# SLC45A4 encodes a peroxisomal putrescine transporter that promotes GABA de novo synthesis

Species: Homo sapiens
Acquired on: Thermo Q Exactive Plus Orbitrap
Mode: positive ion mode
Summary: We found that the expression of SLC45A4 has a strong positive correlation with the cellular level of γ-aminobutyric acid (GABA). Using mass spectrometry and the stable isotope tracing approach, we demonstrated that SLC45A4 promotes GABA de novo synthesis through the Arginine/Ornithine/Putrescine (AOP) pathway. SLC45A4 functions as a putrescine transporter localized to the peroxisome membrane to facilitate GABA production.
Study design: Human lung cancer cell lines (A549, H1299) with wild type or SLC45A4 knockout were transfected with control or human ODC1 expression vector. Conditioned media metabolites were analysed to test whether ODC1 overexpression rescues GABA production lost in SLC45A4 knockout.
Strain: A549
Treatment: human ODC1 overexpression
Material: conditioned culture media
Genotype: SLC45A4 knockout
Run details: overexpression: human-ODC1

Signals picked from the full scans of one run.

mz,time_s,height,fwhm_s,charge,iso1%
306.264,1075,4.3e4,4,-,-
154.086,1075,3.8e4,2,-,-
180.138,1076,4.8e4,60,-,-
284.185,1076,3.9e4,8,-,-
150.113,1076,4.0e4,17,-,-
240.884,1077,5.0e4,27,-,-
191.164,1077,4.1e4,17,-,-
123.117,1077,3.8e4,30,-,-
139.112,1077,3.7e4,4,-,-
198.149,1077,9.3e4,172,-,-
376.211,1077,4.1e4,14,-,-
210.185,1077,4.0e4,7,-,-
150.076,1077,3.8e4,4,-,-
142.123,1078,4.6e4,193,-,-
162.091,1078,4.4e4,33,-,-
142.086,1078,4.3e4,12,-,-
214.180,1078,4.6e4,32,-,-
253.044,1078,4.1e4,10,-,-
420.319,1079,1.6e5,7,-,-
311.205,1079,1.4e5,452,-,-
384.326,1079,6.4e4,10,-,-
121.101,1079,4.2e4,4,-,-
106.050,1079,3.9e4,5,-,-
477.369,1079,7.1e4,8,-,-
244.227,1079,5.8e4,137,-,-
227.175,1079,5.0e4,165,-,-
123.092,1079,4.1e4,30,-,-
166.098,1079,3.7e4,5,-,-
441.297,1080,1.8e5,8,1,31
233.078,1080,9.0e4,37,-,-
214.144,1080,7.6e4,170,-,-
196.133,1080,5.0e4,43,-,-
179.118,1080,4.8e4,178,-,-
268.176,1080,4.5e4,13,-,-
262.165,1080,3.9e4,9,-,-
172.170,1080,4.3e4,10,-,-
493.350,1080,3.9e4,5,-,-
94.066,1080,3.8e4,8,-,-
180.159,1080,4.7e4,33,-,-
150.091,1081,5.5e4,55,-,-
399.178,1081,4.7e4,111,-,-
481.317,1081,4.3e4,5,-,-
200.237,1081,4.1e4,24,-,-
195.186,1081,4.0e4,14,-,-
108.081,1082,4.5e4,29,-,-
151.087,1082,5.9e4,43,-,-
123.100,1083,1.3e5,41,-,-
126.092,1083,3.9e4,17,-,-
194.139,1084,3.8e4,18,-,-
174.149,1084,5.4e4,153,-,-
156.138,1085,1.5e5,156,-,-
225.196,1085,3.9e4,216,-,-
310.222,1085,3.8e4,9,-,-
208.935,1085,6.0e4,165,-,-
469.329,1085,5.3e4,8,-,-
447.347,1086,2.0e5,8,1,33
107.967,1086,4.6e4,43,-,-
96.056,1086,4.5e4,8,-,-
284.331,1086,4.4e4,12,-,-
244.263,1087,8.6e4,21,-,-
154.123,1087,6.7e4,180,-,-
153.091,1087,4.3e4,4,-,-
302.196,1088,4.2e4,149,-,-
139.095,1088,4.0e4,40,-,-
253.044,1089,4.0e4,18,-,-
536.165,1089,4.3e4,4,-,-
365.136,1090,1.3e5,97,-,-
384.207,1090,1.9e5,104,-,-
163.983,1090,5.8e4,46,-,-
130.123,1090,4.2e4,154,-,-
219.174,1091,5.3e4,23,-,-
214.253,1093,5.4e4,23,-,-
202.180,1095,1.7e5,179,-,-
490.426,1095,3.9e4,5,-,-
610.184,1098,7.0e4,9,1,58
172.170,1100,3.9e4,217,-,-
721.507,1101,1.4e5,11,1,50
663.453,1101,1.4e5,11,1,43
368.425,1101,7.1e4,25,-,-
299.110,1101,9.7e4,99,-,-
390.046,1103,4.2e4,199,-,-
337.105,1105,1.6e5,124,-,-
686.201,1106,6.2e4,13,-,-
684.203,1107,1.3e5,12,1,68
158.190,1109,5.6e4,35,-,-
624.236,1112,4.6e4,12,1,55
144.138,1114,4.1e4,63,-,-
628.374,1115,6.9e4,13,-,-
649.465,1115,6.8e4,13,-,-
758.221,1118,1.7e5,14,-,-
759.222,1118,1.3e5,14,1,72
698.255,1123,1.5e5,17,1,70
191.128,1127,4.7e4,199,-,-
386.094,1128,5.3e4,123,-,-
284.185,1128,4.1e4,126,-,-
191.164,1128,4.5e4,148,-,-
210.041,1130,9.9e4,164,-,-
151.123,1133,3.8e4,179,-,-
832.240,1133,9.3e4,21,-,-
834.239,1133,6.5e4,20,-,-
